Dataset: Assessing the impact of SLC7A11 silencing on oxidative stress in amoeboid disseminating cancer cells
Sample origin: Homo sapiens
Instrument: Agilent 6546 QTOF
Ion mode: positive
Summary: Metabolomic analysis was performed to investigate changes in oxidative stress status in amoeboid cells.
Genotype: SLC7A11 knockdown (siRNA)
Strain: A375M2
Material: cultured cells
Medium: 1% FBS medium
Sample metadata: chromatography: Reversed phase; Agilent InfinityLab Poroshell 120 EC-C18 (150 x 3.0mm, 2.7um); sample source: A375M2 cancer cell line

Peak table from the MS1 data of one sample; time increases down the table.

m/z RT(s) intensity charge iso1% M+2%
361.115 497 5.9e3 - - -
827.589 497 5.6e3 - - -
621.322 497 5.6e3 - - -
1321.384 497 5.2e3 - - -
709.510 497 5.1e3 - - -
369.211 498 2.1e4 - - -
709.798 498 1.4e4 - - -
361.105 498 1.2e4 - - -
438.092 498 9.7e3 1 33 -
326.076 498 9.5e3 - - -
1081.175 498 7.8e3 - - -
890.246 498 7.1e3 - - -
434.081 498 6.8e3 - - -
112.021 498 6.5e3 - - -
1063.208 499 2.3e4 1 44 27
631.084 499 9.9e3 - - -
1101.152 499 9.5e3 - - -
1085.188 499 8.8e3 - - -
1255.135 499 8.2e3 - - -
1217.189 499 6.8e3 - - -
141.101 499 6.8e3 - - -
398.097 499 5.8e3 - - -
1117.121 499 5.6e3 - - -
823.008 500 1.9e4 1 28 -
631.071 500 1.8e4 1 30 -
684.993 500 1.1e4 - - -
860.955 500 8.6e3 - - -
562.178 500 6.6e3 - - -
1293.085 500 6.0e3 - - -
1277.110 500 5.3e3 - - -
477.099 501 2.0e4 1 28 -
653.060 501 1.6e4 1 25 -
669.026 501 1.5e4 - - -
844.987 501 1.1e4 - - -
807.039 501 7.4e3 - - -
499.081 501 7.0e3 - - -
829.024 501 6.8e3 - - -
675.043 501 5.9e3 - - -
866.973 501 5.5e3 - - -
343.000 501 5.3e3 - - -
493.065 501 5.1e3 - - -
200.928 502 7.8e3 - - -
469.362 503 6.4e3 - - -
295.138 503 6.2e3 - - -
100.963 503 5.3e3 - - -
376.891 504 1.0e4 - - -
102.091 504 1.0e4 - - -
123.116 504 8.1e3 - - -
585.371 504 7.7e3 - - -
410.816 504 7.3e3 - - -
321.150 504 6.4e3 - - -
278.905 504 6.0e3 - - -
397.304 504 5.5e3 - - -
418.881 504 5.1e3 - - -
136.930 505 9.0e3 - - -
604.789 505 8.3e3 - - -
848.765 505 7.9e3 - - -
140.949 506 1.3e4 - - -
218.888 506 1.2e4 - - -
180.929 507 2.1e4 - - -
282.891 507 7.9e3 - - -
828.101 507 5.3e3 - - -
727.660 507 5.1e3 - - -
198.939 508 2.2e4 - - -
993.700 508 1.5e4 - - -
298.869 508 1.5e4 - - -
218.938 508 1.5e4 - - -
993.497 508 1.4e4 - - -
246.933 508 1.4e4 - - -
828.749 508 1.3e4 - - -
117.930 508 1.2e4 - - -
621.319 508 9.2e3 - - -
306.189 508 8.6e3 - - -
295.092 508 7.5e3 - - -
857.745 508 6.8e3 - - -
621.193 508 6.5e3 2 49 -
396.885 508 6.4e3 - - -
1028.693 508 6.3e3 - - -
230.889 508 6.1e3 - - -
118.946 508 5.7e3 - - -
176.979 508 5.7e3 - - -
893.067 508 5.2e3 - - -
709.787 509 2.5e4 - - -
710.218 509 1.9e4 - - -
710.360 509 1.4e4 - - -
827.750 509 1.3e4 1 64 -
993.297 509 1.1e4 1 55 -
362.757 509 1.0e4 - - -
397.216 509 1.0e4 - - -
993.906 509 9.1e3 - - -
709.645 509 9.1e3 1 51 -
857.409 509 8.9e3 - - -
102.942 509 7.4e3 - - -
994.101 509 7.1e3 - - -
491.178 509 6.8e3 - - -
621.443 509 6.8e3 - - -
834.410 509 6.7e3 3 121 -
857.240 509 5.7e3 3 169 -
857.247 509 5.7e3 3 169 -
218.910 509 5.3e3 - - -
998.096 509 5.3e3 - - -
428.827 510 2.6e4 - - -
275.108 510 1.4e4 - - -
196.916 510 1.3e4 - - -
710.504 510 9.9e3 - - -
228.923 510 5.7e3 - - -
997.892 510 5.4e3 - - -
372.869 511 8.7e3 - - -
126.936 511 8.6e3 - - -
709.648 511 8.4e3 - - -
255.096 511 8.2e3 - - -
302.890 511 7.6e3 - - -
648.750 511 5.3e3 - - -
144.101 512 1.5e4 - - -
374.903 512 1.4e4 1 22 -
109.942 512 1.0e4 - - -
233.166 512 8.1e3 - - -
249.156 513 2.1e4 - - -
214.926 513 1.7e4 - - -
209.091 513 1.1e4 - - -
227.174 513 8.0e3 - - -
545.945 513 5.0e3 - - -
155.080 514 1.0e4 - - -
239.966 515 8.5e3 - - -
727.935 515 6.4e3 - - -
848.922 515 5.8e3 - - -
992.702 516 1.7e4 - - -
859.074 516 1.5e4 3 92 -
829.914 516 1.5e4 2 68 -
711.357 516 1.2e4 - - -
711.785 516 9.3e3 - - -
882.245 516 7.8e3 2 69 -
731.075 516 7.2e3 - - -
992.103 516 7.2e3 1 94 -
888.401 516 7.1e3 2 77 -
1030.689 516 7.0e3 1 71 -
1001.492 516 7.0e3 - - -
827.257 516 6.9e3 - - -
1058.690 516 6.2e3 - - -
848.930 516 5.8e3 - - -
618.573 516 5.6e3 - - -
1240.632 516 5.5e3 - - -
727.792 516 5.3e3 - - -
827.581 516 5.2e3 - - -
856.914 516 5.1e3 - - -
617.821 517 2.1e4 2 74 -
852.750 517 2.0e4 3 124 -
1234.883 517 1.8e4 1 26 -
987.705 517 1.7e4 - - -
1023.500 517 1.6e4 - - -
1023.298 517 1.6e4 - - -
1023.098 517 1.5e4 1 39 -
1023.701 517 1.4e4 - - -
859.241 517 1.4e4 3 90 -
829.747 517 1.3e4 3 117 -
992.503 517 1.3e4 - - -
711.644 517 1.3e4 - - -
711.499 517 1.2e4 - - -
992.904 517 1.1e4 - - -
995.897 517 1.1e4 - - -
992.301 517 1.1e4 1 35 -
852.585 517 1.1e4 3 232 -
1027.893 517 1.0e4 - - -
1030.890 517 1.0e4 1 49 -
1235.384 517 1.0e4 - - -
1234.629 517 9.8e3 2 167 -
1023.899 517 8.6e3 - - -
888.566 517 7.8e3 - - -
618.447 517 7.7e3 - - -
1031.290 517 7.5e3 - - -
1027.691 517 7.5e3 - - -
1058.291 517 7.4e3 - - -
995.497 517 7.2e3 - - -
1022.898 517 6.9e3 - - -
261.143 517 6.8e3 - - -
996.094 517 6.8e3 - - -
995.883 517 6.7e3 - - -
827.085 517 6.6e3 3 88 -
1027.496 517 6.4e3 1 62 -
1031.488 517 6.3e3 - - -
1234.903 517 6.0e3 2 99 -
1058.491 517 5.5e3 - - -
888.738 517 5.4e3 - - -
1066.274 517 5.3e3 - - -
1003.491 517 5.3e3 - - -
882.066 517 5.0e3 3 130 -
1023.306 518 1.1e4 - - -
1031.091 518 9.5e3 - - -
995.692 518 7.8e3 - - -
252.864 519 1.2e4 - - -
174.877 520 5.8e3 - - -
461.958 521 1.3e4 - - -
455.942 521 8.5e3 - - -
264.897 521 8.2e3 - - -
276.521 521 6.3e3 - - -
140.070 522 2.5e4 1 11 -
569.932 522 2.2e4 - - -
613.014 522 1.4e4 - - -
124.060 522 1.4e4 - - -
597.036 522 8.9e3 - - -
